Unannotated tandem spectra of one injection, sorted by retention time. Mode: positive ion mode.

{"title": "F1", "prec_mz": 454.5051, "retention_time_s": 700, "MZ": [207.0961, 209.1548, 226.2521, 231.2513, 254.2800, 255.2857, 258.2834, 295.1565, 352.1843, 381.0653, 414.3148, 436.4804, 437.4878, 454.4983], "ab": [20.0, 18.2, 51.9, 17.4, 39.3, 31.5, 21.9, 19.3, 17.0, 16.7, 17.8, 32.6, 23.7, 100.0]}

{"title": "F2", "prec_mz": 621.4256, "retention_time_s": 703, "MZ": [132.9889, 158.9699, 175.1196, 216.9273, 223.0937, 226.9518, 494.2775, 565.4031, 589.8788, 618.4715, 619.0850, 619.3612, 619.4145, 619.4884], "ab": [41.6, 37.6, 40.0, 57.6, 38.4, 100.0, 47.2, 41.6, 42.4, 59.2, 40.0, 57.6, 42.4, 89.6]}

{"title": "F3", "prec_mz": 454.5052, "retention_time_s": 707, "MZ": [203.2165, 217.1103, 226.2509, 230.2480, 231.2486, 254.2806, 258.2776, 279.1650, 282.3252, 319.0688, 413.2788, 436.4886, 437.4966, 454.4997], "ab": [5.1, 5.1, 13.5, 9.2, 8.0, 24.2, 13.3, 5.3, 8.8, 5.6, 5.5, 13.7, 5.3, 100.0]}

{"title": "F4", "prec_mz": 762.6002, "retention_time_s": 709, "MZ": [97.0676, 226.9520, 270.9735, 284.9106, 352.8939, 354.8940, 405.3463, 421.2390, 481.2631, 487.2590, 529.4681, 760.5033, 760.5796, 762.5941], "ab": [21.7, 25.5, 26.2, 27.9, 34.1, 20.3, 21.0, 19.0, 22.1, 18.6, 17.9, 20.0, 24.5, 100.0]}

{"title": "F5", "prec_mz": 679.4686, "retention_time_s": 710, "MZ": [123.0422, 226.9506, 233.1288, 270.9756, 315.2054, 341.0722, 359.3641, 409.2667, 479.2480, 551.3256, 607.3983, 607.5328, 608.3964, 663.4533], "ab": [41.0, 63.1, 40.2, 41.8, 41.0, 46.7, 41.8, 42.6, 39.3, 73.0, 100.0, 40.2, 100.0, 53.3]}

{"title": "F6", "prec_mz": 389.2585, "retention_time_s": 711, "MZ": [137.0644, 149.0306, 163.0746, 166.0541, 171.1242, 175.1125, 189.0019, 240.1558, 251.1291, 298.1913, 328.2285, 331.1920, 387.2378, 387.2842], "ab": [55.4, 100.0, 50.0, 50.0, 47.8, 47.8, 79.3, 51.1, 48.9, 50.0, 51.1, 50.0, 90.2, 50.0]}

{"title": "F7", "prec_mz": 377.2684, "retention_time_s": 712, "MZ": [123.0403, 139.0756, 150.0674, 175.0361, 179.0987, 255.2365, 261.1496, 300.1708, 307.1600, 317.2165, 318.1817, 357.2422, 375.1895, 375.2432], "ab": [35.4, 43.8, 34.6, 34.6, 32.3, 36.9, 36.2, 33.8, 40.0, 36.9, 33.1, 37.7, 43.8, 100.0]}

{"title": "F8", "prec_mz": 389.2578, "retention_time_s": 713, "MZ": [123.0379, 137.0572, 149.0255, 161.1408, 263.1633, 326.3340, 329.1828, 333.2119, 340.7601, 373.2428, 387.0414, 387.2338, 387.3547, 389.2521], "ab": [7.3, 8.9, 12.8, 9.9, 13.3, 8.2, 9.1, 9.5, 8.2, 7.3, 7.5, 9.1, 7.7, 100.0]}

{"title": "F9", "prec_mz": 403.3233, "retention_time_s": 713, "MZ": [101.0631, 125.0951, 151.0392, 161.1509, 198.9971, 203.1031, 283.2644, 284.2708, 293.1601, 315.1951, 331.2203, 401.2073, 401.2975, 403.3224], "ab": [23.7, 24.2, 24.2, 24.2, 29.5, 25.6, 100.0, 40.1, 26.6, 40.1, 27.5, 27.5, 24.6, 69.6]}

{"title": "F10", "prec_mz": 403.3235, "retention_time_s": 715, "MZ": [132.9841, 203.1056, 204.1451, 218.1112, 229.1122, 235.0910, 283.2642, 284.2695, 291.1083, 291.2192, 331.2113, 345.2354, 401.2321, 401.2670], "ab": [17.6, 21.6, 23.0, 15.8, 19.8, 14.4, 100.0, 23.0, 15.8, 14.4, 20.9, 28.1, 15.8, 25.5]}

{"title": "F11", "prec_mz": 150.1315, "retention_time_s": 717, "MZ": [93.0528, 94.0654, 106.0674, 107.0691, 115.0539, 117.0586, 119.0579, 120.0794, 121.0850, 123.0906, 133.0772, 134.0999, 135.1013, 136.1009], "ab": [27.9, 22.8, 31.6, 31.6, 29.1, 24.0, 26.6, 22.2, 33.5, 21.5, 71.5, 44.3, 100.0, 29.1]}

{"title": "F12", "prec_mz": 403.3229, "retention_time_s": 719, "MZ": [121.0654, 132.1046, 219.1059, 246.9948, 267.0939, 283.2634, 284.2706, 292.0396, 293.1626, 319.1788, 346.2337, 379.9628, 401.2832, 401.2982], "ab": [33.1, 32.4, 33.1, 32.4, 36.7, 100.0, 80.6, 30.9, 30.2, 40.3, 32.4, 31.7, 46.8, 49.6]}

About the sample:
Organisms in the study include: Acropora, Porites
Instrument: maXis
Study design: Coral holobionts on remote reef islands were sampled along transects across the interface with competing algae or other corals. Samples A to E run from coral, through the interaction zone, into the competitor. The study tests how self versus non-self interactions change the coral metabolome.
Material: coral or algae tissue disc
Setting: Flint island
Extract: 70% methanol
Method: maXis qTOF positive mode
Transect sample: A
Title: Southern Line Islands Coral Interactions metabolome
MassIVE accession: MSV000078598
